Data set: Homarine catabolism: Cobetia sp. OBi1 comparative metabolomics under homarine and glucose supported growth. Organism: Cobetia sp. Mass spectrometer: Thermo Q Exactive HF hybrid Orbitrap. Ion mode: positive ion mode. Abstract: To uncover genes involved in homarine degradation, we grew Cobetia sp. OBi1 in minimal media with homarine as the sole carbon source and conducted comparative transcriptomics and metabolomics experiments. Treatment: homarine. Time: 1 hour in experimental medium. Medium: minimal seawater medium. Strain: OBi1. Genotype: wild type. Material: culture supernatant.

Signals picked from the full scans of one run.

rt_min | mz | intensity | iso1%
1.80 | 276.160 | 7.9e4 | -
1.80 | 248.129 | 7.9e4 | -
1.80 | 197.118 | 7.7e4 | -
1.80 | 234.149 | 7.4e4 | -
1.80 | 151.112 | 7.0e4 | -
1.80 | 298.186 | 6.7e4 | -
1.80 | 232.134 | 6.5e4 | -
1.80 | 272.129 | 6.2e4 | -
1.80 | 268.176 | 5.8e4 | -
1.80 | 179.107 | 5.7e4 | -
1.80 | 290.233 | 5.1e4 | -
1.80 | 247.097 | 5.0e4 | -
1.80 | 286.144 | 4.8e4 | -
1.80 | 73.066 | 4.5e4 | -
1.80 | 206.139 | 4.2e4 | -
1.80 | 253.191 | 4.2e4 | -
1.81 | 204.102 | 1.4e5 | -
1.81 | 164.107 | 7.7e4 | -
1.81 | 179.128 | 7.3e4 | -
1.81 | 226.165 | 5.9e4 | -
1.81 | 133.102 | 5.1e4 | -
1.81 | 267.142 | 4.8e4 | -
1.81 | 174.149 | 4.0e4 | -
1.81 | 216.139 | 3.9e4 | -
1.83 | 254.223 | 1.5e5 | -
1.83 | 212.074 | 1.5e5 | -
1.83 | 109.102 | 1.4e5 | -
1.83 | 209.100 | 1.1e5 | -
1.83 | 204.139 | 1.0e5 | -
1.83 | 344.186 | 9.0e4 | -
1.83 | 254.160 | 8.2e4 | -
1.83 | 150.092 | 7.7e4 | -
1.83 | 123.117 | 7.5e4 | -
1.83 | 140.144 | 6.0e4 | -
1.83 | 252.160 | 5.9e4 | -
1.83 | 311.207 | 5.8e4 | -
1.83 | 158.097 | 5.5e4 | -
1.83 | 274.144 | 5.1e4 | -
1.83 | 415.254 | 5.1e4 | -
1.83 | 175.076 | 4.1e4 | -
1.83 | 123.056 | 3.7e4 | -
1.83 | 177.128 | 3.5e4 | -
1.84 | 210.149 | 8.2e4 | -
1.84 | 218.139 | 7.8e4 | -
1.84 | 178.123 | 7.6e4 | -
1.84 | 218.154 | 6.7e4 | -
1.84 | 179.064 | 6.7e4 | -
1.84 | 202.123 | 6.6e4 | -
1.84 | 231.102 | 6.3e4 | -
1.84 | 292.155 | 6.2e4 | -
1.84 | 288.181 | 5.7e4 | -
1.84 | 232.155 | 5.6e4 | -
1.84 | 268.134 | 5.5e4 | -
1.84 | 218.118 | 5.3e4 | -
1.84 | 116.071 | 4.9e4 | -
1.84 | 290.139 | 4.6e4 | -
1.84 | 296.234 | 4.6e4 | -
1.86 | 214.180 | 1.6e5 | -
1.86 | 210.092 | 1.6e5 | -
1.86 | 187.076 | 1.4e5 | -
1.86 | 176.107 | 1.3e5 | -
1.86 | 117.091 | 1.1e5 | -
1.86 | 208.134 | 1.1e5 | -
1.86 | 206.118 | 7.9e4 | -
1.86 | 242.223 | 7.8e4 | -
1.86 | 229.068 | 7.0e4 | -
1.86 | 136.076 | 6.7e4 | -
1.86 | 161.096 | 6.7e4 | -
1.86 | 282.191 | 6.4e4 | -
1.86 | 346.175 | 6.3e4 | -
1.86 | 213.149 | 6.3e4 | -
1.86 | 196.134 | 6.2e4 | -
1.86 | 208.170 | 6.1e4 | -
1.86 | 133.084 | 5.9e4 | -
1.86 | 148.112 | 5.8e4 | -
1.86 | 379.332 | 5.4e4 | -
1.86 | 190.087 | 5.1e4 | -
1.86 | 306.228 | 4.2e4 | -
1.86 | 93.071 | 3.7e4 | -
1.88 | 267.181 | 1.4e5 | -
1.88 | 316.064 | 1.4e5 | -
1.88 | 367.333 | 1.4e5 | -
1.88 | 220.134 | 1.1e5 | -
1.88 | 135.102 | 8.9e4 | -
1.88 | 347.243 | 8.5e4 | -
1.88 | 416.286 | 7.2e4 | -
1.88 | 236.129 | 7.2e4 | -
1.88 | 266.139 | 6.6e4 | -
1.88 | 139.112 | 6.6e4 | -
1.88 | 190.123 | 6.5e4 | -
1.88 | 304.212 | 6.4e4 | -
1.88 | 157.170 | 6.3e4 | -
1.88 | 127.073 | 6.3e4 | -
1.88 | 708.512 | 4.7e4 | -
1.88 | 278.139 | 4.6e4 | -
1.88 | 216.102 | 4.5e4 | -
1.88 | 246.113 | 4.4e4 | -
1.88 | 230.118 | 4.3e4 | -
1.88 | 276.181 | 4.0e4 | -
1.88 | 224.165 | 3.7e4 | -
